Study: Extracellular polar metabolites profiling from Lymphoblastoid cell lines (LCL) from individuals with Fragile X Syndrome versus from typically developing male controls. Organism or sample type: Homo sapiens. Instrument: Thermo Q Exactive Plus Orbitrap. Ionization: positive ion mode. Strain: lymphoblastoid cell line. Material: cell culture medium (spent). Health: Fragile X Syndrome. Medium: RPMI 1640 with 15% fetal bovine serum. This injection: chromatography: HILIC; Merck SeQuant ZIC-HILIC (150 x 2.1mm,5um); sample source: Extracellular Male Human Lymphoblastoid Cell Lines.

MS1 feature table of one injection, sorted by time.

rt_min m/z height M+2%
3.79 197.980 5.9e4 -
3.79 165.139 5.7e4 -
3.79 189.113 5.1e4 -
3.79 113.090 5.0e4 -
3.79 181.133 4.2e4 -
3.79 198.149 4.0e4 -
3.79 188.107 3.6e4 -
3.81 271.074 4.0e5 -
3.81 185.201 1.7e5 -
3.81 193.097 9.8e4 -
3.81 244.154 8.7e4 -
3.81 347.140 8.5e4 -
3.81 138.043 5.7e4 -
3.81 155.093 5.5e4 -
3.81 101.116 5.5e4 -
3.81 144.065 4.8e4 -
3.81 198.123 4.4e4 -
3.81 225.123 3.4e4 -
3.81 212.128 2.5e4 -
3.84 154.061 3.7e5 -
3.84 171.078 2.7e5 -
3.84 196.077 2.1e5 -
3.84 286.103 1.1e5 -
3.84 195.081 7.6e4 -
3.84 119.090 4.8e4 -
3.84 163.112 3.9e4 -
3.86 230.247 1.8e5 -
3.86 170.091 1.5e5 -
3.86 170.063 6.7e4 -
3.86 321.059 5.6e4 -
3.86 213.159 5.1e4 -
3.86 218.139 4.4e4 -
3.86 182.081 3.8e4 -
3.89 186.076 1.1e5 -
3.89 84.056 8.0e4 -
3.89 127.123 7.3e4 -
3.89 219.079 7.0e4 -
3.89 127.098 7.0e4 -
3.89 110.097 6.8e4 -
3.89 229.154 6.6e4 -
3.89 212.212 6.4e4 -
3.89 165.077 5.5e4 -
3.89 83.086 5.1e4 -
3.89 551.631 4.1e4 -
3.89 164.070 4.0e4 -
3.89 532.353 3.7e4 -
3.89 152.118 3.5e4 -
3.91 242.113 8.5e4 -
3.91 178.035 5.2e4 -
3.91 195.113 5.0e4 -
3.91 112.089 4.8e4 -
3.91 116.053 3.3e4 -
3.93 377.145 3.1e5 -
3.93 142.086 2.7e5 -
3.93 305.085 1.6e5 -
3.93 167.081 1.6e5 -
3.93 102.066 5.9e4 -
3.93 127.050 5.9e4 -
3.93 176.093 4.7e4 -
3.93 76.076 3.5e4 -
3.96 122.060 1.4e5 -
3.96 339.264 5.4e4 -
3.96 206.103 3.9e4 -
3.96 206.081 3.5e4 -
3.98 91.055 1.4e5 -
3.98 399.127 1.0e5 -
3.98 198.076 8.0e4 -
3.98 212.103 7.1e4 -
3.98 206.117 6.2e4 -
3.98 180.113 5.5e4 -
3.98 161.096 4.1e4 -
3.98 429.278 3.4e4 -
4.01 143.081 8.4e4 -
4.01 103.087 5.5e4 -
4.01 209.128 5.2e4 -
4.01 178.109 5.0e4 -
4.01 335.124 4.8e4 -
4.01 116.082 4.1e4 -
4.01 169.061 4.1e4 -
4.01 436.341 4.0e4 -
4.01 130.032 3.6e4 -
4.03 114.111 3.8e5 -
4.03 162.055 1.2e5 -
4.03 140.070 9.3e4 -
4.03 334.142 3.3e4 -
4.05 209.102 6.4e4 -
4.05 117.960 5.6e4 -
4.05 247.144 4.4e4 -
4.05 119.090 3.7e4 -
4.08 180.088 3.3e5 -
4.08 234.185 4.8e4 -
4.08 211.108 4.7e4 -
4.08 287.080 4.7e4 -
4.08 229.118 3.8e4 -
4.10 151.116 5.4e4 -
4.10 179.118 3.7e4 -
4.10 95.086 3.2e4 -
4.13 184.060 6.6e4 -
4.13 106.053 6.0e4 -
4.13 334.112 4.7e4 -
4.13 185.184 4.3e4 -
4.13 214.099 3.7e4 -
4.13 174.131 3.7e4 -
4.15 140.070 1.0e5 -
4.15 357.087 9.8e4 -
4.15 74.099 5.0e4 -
4.15 175.119 4.8e4 -
4.15 141.077 3.7e4 -
4.15 228.123 3.3e4 -
4.18 190.107 3.5e5 -
4.18 250.051 1.2e5 -
4.18 335.085 8.5e4 -
4.18 71.050 5.1e4 -
4.18 758.220 4.0e4 -
4.20 89.108 5.6e4 -
4.20 358.233 4.6e4 -
4.20 379.069 4.4e4 -
4.20 240.142 4.2e4 -
4.20 83.776 3.6e4 -
4.20 186.124 3.5e4 -
4.22 208.133 8.0e4 -
4.22 85.029 7.4e4 -
4.22 194.081 5.3e4 -
4.22 388.341 5.1e4 -
4.22 230.139 4.8e4 -
4.22 117.066 4.1e4 -
4.22 367.076 3.9e4 -
4.25 296.135 3.4e5 -
4.25 273.059 3.0e5 -
4.25 158.081 2.1e5 -
4.25 257.149 1.4e5 -
4.25 689.214 1.3e5 -
4.25 289.033 7.8e4 -
4.25 272.160 7.5e4 -
4.25 234.159 3.8e4 -
4.25 225.123 3.5e4 -
4.27 88.022 3.0e5 -
4.27 289.100 2.7e5 -
4.27 160.095 1.7e5 -
4.27 268.104 1.5e5 -
4.27 228.010 7.1e4 -
4.27 138.043 6.0e4 -
4.27 178.108 5.6e4 -
4.27 201.196 5.1e4 -
4.27 135.092 4.7e4 -
4.27 129.066 3.8e4 -
4.27 233.067 3.8e4 -
4.27 285.200 3.6e4 -
4.30 298.948 3.2e5 -
4.30 300.944 1.8e5 -
4.30 239.981 1.6e5 -
4.30 344.006 9.7e4 -
4.30 241.979 8.1e4 -
4.30 407.968 6.8e4 -
4.30 198.112 5.6e4 -
4.30 134.096 5.3e4 -
4.30 409.963 4.4e4 -
4.30 247.129 4.4e4 -
4.30 85.983 3.6e4 -
4.32 180.065 2.8e5 -
4.32 227.102 2.1e5 -
4.32 138.049 1.9e5 -
4.32 91.054 1.8e5 -
4.32 192.985 1.3e5 -
4.32 562.027 1.1e5 -
4.32 194.984 7.7e4 -
4.32 134.027 7.1e4 -
4.32 303.114 6.4e4 -
4.32 346.002 5.7e4 -
4.32 119.090 4.7e4 -
4.32 564.023 4.7e4 -
4.34 257.113 3.6e5 -
4.34 223.119 2.2e5 -
4.34 106.032 5.8e4 -
4.34 140.037 5.3e4 -
4.34 216.123 5.2e4 -
4.34 116.082 4.9e4 -
4.34 141.983 4.9e4 -
4.34 179.118 4.6e4 -
4.34 293.112 4.5e4 -
4.37 197.128 2.6e5 -
4.37 280.090 7.9e4 -
4.37 183.088 5.6e4 -
4.37 178.097 5.5e4 -
4.39 244.097 1.2e5 -
4.39 203.081 1.2e5 -
4.39 224.111 1.0e5 -
4.39 168.077 4.9e4 -
4.39 192.138 3.6e4 -
4.39 121.040 3.5e4 -
4.42 258.108 3.2e5 -
4.42 143.154 2.5e5 -
4.42 267.173 2.2e5 -
4.42 419.061 7.0e4 -
4.42 106.086 5.9e4 -
4.42 153.077 5.7e4 -
4.42 684.201 4.5e4 -
4.42 214.180 4.3e4 -
4.42 121.076 4.2e4 -
4.42 100.087 3.3e4 -
4.42 101.116 3.2e4 -
4.44 153.066 3.3e5 -
4.44 228.086 1.9e5 -
4.44 156.042 5.0e4 -
4.44 186.076 4.5e4 -
4.46 213.138 3.6e5 -
4.46 305.124 3.2e5 -
4.46 325.121 1.5e5 -
4.46 182.084 1.5e5 -
4.46 669.203 1.5e5 -
4.46 175.086 1.2e5 -
4.46 177.102 1.1e5 -
4.46 212.103 1.0e5 -
4.46 728.208 9.1e4 -
4.46 369.149 7.7e4 -
4.46 356.125 7.5e4 -
4.46 98.080 5.5e4 -
4.46 238.070 4.9e4 -
4.46 167.118 4.8e4 -
4.46 147.055 4.0e4 -
4.49 353.138 3.5e5 -
4.49 347.082 1.5e5 -
4.49 705.224 8.6e4 -
4.49 162.112 8.5e4 -
4.49 710.198 8.4e4 -
4.49 160.984 5.2e4 -
4.49 189.113 5.2e4 -
4.49 221.092 5.1e4 -
4.51 90.055 3.3e5 -
4.51 353.098 2.0e5 -
4.51 217.064 1.4e5 -
4.51 221.115 1.2e5 -
4.51 353.087 1.0e5 -
4.51 253.131 9.9e4 -
4.51 215.103 7.7e4 -
4.51 195.113 6.0e4 -
4.51 161.096 5.1e4 -
4.51 81.070 4.3e4 -
4.51 264.081 4.1e4 -
4.54 727.206 2.6e5 -
4.54 550.195 1.6e5 -
4.54 88.278 1.3e5 -
4.54 136.062 8.7e4 -
4.54 176.038 8.6e4 -
4.54 597.203 8.0e4 -
4.54 324.091 7.1e4 -
4.54 209.103 4.5e4 -
4.54 159.099 4.3e4 -
4.56 709.196 1.9e5 -
4.56 198.075 9.7e4 -
4.56 246.114 8.7e4 -
4.56 217.118 6.8e4 -
4.56 185.165 5.4e4 -
4.56 206.103 4.3e4 -
4.58 398.174 1.6e5 -
4.58 371.167 1.4e5 -
4.58 267.077 1.2e5 -
4.58 419.195 7.5e4 -
4.58 328.139 7.4e4 -
4.58 76.357 5.0e4 -
4.58 213.123 4.5e4 -
4.61 397.080 2.7e5 -
4.61 220.069 1.6e5 -
4.61 353.145 1.2e5 -
4.61 412.115 1.0e5 -
4.61 124.041 1.0e5 -
4.61 409.174 7.7e4 -
4.61 211.082 7.4e4 -
4.61 243.103 7.4e4 -
4.61 116.034 5.9e4 -
4.61 315.327 4.9e4 -
4.63 199.084 3.6e5 -
4.63 174.058 3.4e5 -
4.63 261.105 2.5e5 -
4.63 290.153 1.8e5 -
4.63 216.196 1.5e5 -
4.63 134.117 1.4e5 -
4.63 749.187 9.6e4 -
4.63 144.065 8.2e4 -
4.63 265.117 7.3e4 -
4.63 171.153 6.4e4 -
4.65 279.116 2.1e5 -
4.65 146.117 2.0e5 -
4.65 275.138 1.1e5 -
4.65 247.144 9.2e4 -
4.65 160.097 4.9e4 -
4.65 101.116 4.9e4 -
4.68 114.053 3.3e5 -
4.68 311.146 2.3e5 -
4.68 167.076 1.7e5 -
4.68 116.067 1.6e5 -
4.68 156.077 1.4e5 -
4.68 138.055 9.0e4 -
4.68 127.050 8.0e4 -
4.68 156.102 7.9e4 -
4.68 417.376 6.5e4 -
4.70 116.073 2.0e5 -
4.70 335.174 1.9e5 -
4.70 139.069 1.8e5 -
4.70 184.060 1.4e5 -
4.70 114.045 1.4e5 -
4.70 212.103 1.2e5 -
4.70 140.107 6.2e4 -
4.73 114.027 3.0e5 -
4.73 222.079 2.5e5 -
4.73 358.153 1.6e5 -
4.73 444.125 1.1e5 -
4.73 370.153 1.1e5 -
4.73 329.092 1.0e5 -
4.73 71.069 4.5e4 -
4.75 152.082 1.9e5 -
4.75 189.069 1.1e5 -
4.75 125.038 1.1e5 -
4.75 598.347 1.1e5 -
4.75 91.052 8.7e4 -
4.75 252.090 7.9e4 -
4.75 299.117 7.5e4 -
4.75 173.165 7.0e4 -
4.75 99.043 6.8e4 -
4.75 188.128 5.9e4 -
4.75 169.097 5.1e4 -
4.77 422.185 4.0e5 -
4.77 86.072 2.9e5 -
4.77 128.071 2.9e5 -
4.77 264.124 2.1e5 -
4.77 155.093 1.9e5 -
4.77 180.138 1.9e5 -
4.77 136.076 1.8e5 -
4.77 228.122 1.5e5 -
4.77 85.029 1.2e5 -
4.77 237.196 8.0e4 -
4.77 89.060 6.9e4 -
4.77 388.341 6.8e4 -
4.77 663.452 6.4e4 -
4.80 215.139 3.7e5 -
4.80 127.098 9.3e4 -
4.80 130.162 8.7e4 -
4.80 154.086 8.0e4 -
4.80 159.065 7.5e4 -
4.80 186.123 7.3e4 -
4.80 105.111 7.3e4 -
4.82 249.107 1.6e5 -
4.82 229.133 1.1e5 -
4.82 112.076 1.0e5 -
4.82 690.213 6.5e4 -
4.84 152.022 2.7e5 -
4.84 339.140 2.5e5 -
4.84 158.030 1.1e5 -
4.84 168.093 9.4e4 -
4.84 155.118 8.4e4 -
4.84 165.113 7.8e4 -
4.84 206.103 5.5e4 -
4.84 123.067 4.8e4 -
4.87 144.065 1.8e5 -
4.87 325.153 1.7e5 -
4.87 170.092 1.5e5 -
4.87 147.084 1.1e5 -
4.89 120.085 1.1e5 -
4.89 207.113 1.1e5 -
4.89 248.064 8.9e4 -
4.89 219.042 8.0e4 -
4.89 84.056 6.4e4 -
4.89 181.053 6.3e4 -
4.89 342.319 5.0e4 -
4.92 131.049 3.2e5 -
4.92 107.049 2.8e5 -
4.92 158.110 1.2e5 -
4.92 192.102 1.1e5 -
4.92 126.128 9.8e4 -
4.92 156.102 7.9e4 -
4.92 93.070 7.8e4 -
4.92 211.053 7.2e4 -
4.94 190.086 2.7e5 -
4.94 304.058 1.4e5 -
4.94 242.113 1.1e5 -
4.94 381.111 7.4e4 -
4.94 180.099 7.3e4 -
4.94 185.092 7.1e4 -
4.94 409.066 7.1e4 -
4.94 270.108 6.7e4 -
4.94 185.184 6.0e4 -
4.94 263.032 5.9e4 -
4.94 168.077 5.9e4 -
4.94 170.154 5.9e4 -
4.94 212.212 5.7e4 -
4.94 126.091 5.7e4 -
4.94 109.101 5.5e4 -
4.96 250.051 3.3e5 -
4.96 91.055 2.8e5 -
4.96 244.097 1.7e5 -
4.96 320.096 1.2e5 -
4.96 387.084 1.1e5 -
4.96 316.136 8.4e4 -
4.96 175.119 8.2e4 -
4.96 217.027 7.9e4 -
4.96 124.041 7.8e4 -
4.96 214.099 6.6e4 -
4.96 111.067 4.5e4 -
4.96 162.102 4.1e4 -
4.99 276.144 2.1e5 -
